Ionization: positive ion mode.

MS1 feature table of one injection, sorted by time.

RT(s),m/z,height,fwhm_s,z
700,291.894,1.5e1,8,-
700,153.964,6.7e0,10,-
701,391.289,1.2e1,12,-
701,125.965,1.2e1,9,-
701,128.030,1.1e1,6,-
701,103.963,1.1e1,19,-
701,161.966,6.1e0,13,-
701,156.971,4.5e0,11,-
702,113.012,5.1e0,6,-
702,102.967,4.1e0,7,-
703,114.954,1.3e1,15,-
703,181.927,1.2e1,34,-
703,172.984,5.7e0,7,-
704,260.889,4.1e0,14,-
705,109.968,6.1e0,6,-
705,211.430,6.1e0,7,-
705,542.411,4.1e0,8,-
706,128.034,9.1e0,14,-
706,176.953,6.1e0,6,-
706,121.955,5.1e0,12,-
707,254.865,9.1e0,7,-
707,112.514,6.1e0,8,-
708,101.070,1.7e1,6,-
708,250.863,1.4e1,5,-
708,102.508,1.3e1,18,-
708,183.960,9.1e0,7,-
708,109.513,7.1e0,11,-
709,313.900,8.1e0,16,-
709,135.932,4.1e0,8,-
709,130.967,3.0e0,7,-
710,108.514,1.3e1,18,-
710,112.961,6.7e0,8,-
711,660.478,1.3e1,9,-
711,295.886,1.0e1,4,-
711,186.925,7.8e0,9,-
711,171.152,4.1e0,13,-
712,572.434,1.9e1,11,-
712,158.000,8.1e0,20,-
712,116.978,7.7e0,7,-
713,149.933,1.3e1,7,-
713,119.959,1.3e1,12,-
714,108.518,1.2e1,13,-
715,124.964,8.7e0,14,-
715,133.935,7.1e0,10,-
715,183.966,5.1e0,7,-
716,185.924,1.8e1,24,-
716,108.963,9.1e0,9,-
719,106.910,5.4e0,11,-
720,171.152,4.1e0,13,-
721,100.964,1.7e1,8,-
721,252.860,1.6e1,5,-
723,335.281,1.6e1,6,-
723,102.508,1.4e1,8,-
723,161.976,6.1e0,12,-
724,112.014,1.6e1,8,-
724,454.375,1.4e1,7,-
724,199.179,6.1e0,7,-
725,100.960,1.8e1,12,-
725,154.966,1.7e1,6,-
725,153.957,1.4e1,6,-
725,114.954,1.1e1,6,-
725,185.990,6.1e0,11,-
726,119.961,1.3e1,12,-
726,223.068,8.1e0,7,-
726,178.990,7.1e0,10,-
727,153.129,1.1e1,11,-
727,126.966,8.1e0,14,-
727,109.967,7.1e0,4,-
727,146.956,5.1e0,7,-
727,183.921,3.0e0,6,-
730,124.959,6.9e0,5,-
730,100.147,5.1e0,9,-
732,118.963,7.1e0,4,-
734,185.922,1.1e1,8,-
734,128.951,7.1e0,15,-
734,102.010,6.1e0,8,-
735,291.890,1.7e1,7,-
735,141.989,1.6e1,7,-
735,102.094,8.1e0,18,-
736,154.971,1.8e1,14,-
736,114.966,1.3e1,7,-
736,183.925,7.1e0,10,-
738,111.523,1.9e1,5,-
739,391.289,1.1e1,21,-
740,244.888,7.1e0,11,-
741,161.970,8.9e0,17,-
741,109.968,7.1e0,7,-
742,142.996,1.8e1,7,-
742,181.927,9.1e0,11,-
742,221.085,5.1e0,9,-
743,223.991,1.1e1,12,-
743,295.895,8.1e0,5,-
744,112.518,8.1e0,8,-
744,146.956,7.1e0,4,-
745,108.963,8.1e0,6,-
746,108.516,1.3e1,30,-
746,113.015,1.0e1,18,-
747,158.006,6.1e0,10,-
748,153.958,1.0e1,19,-
748,125.970,9.1e0,16,-
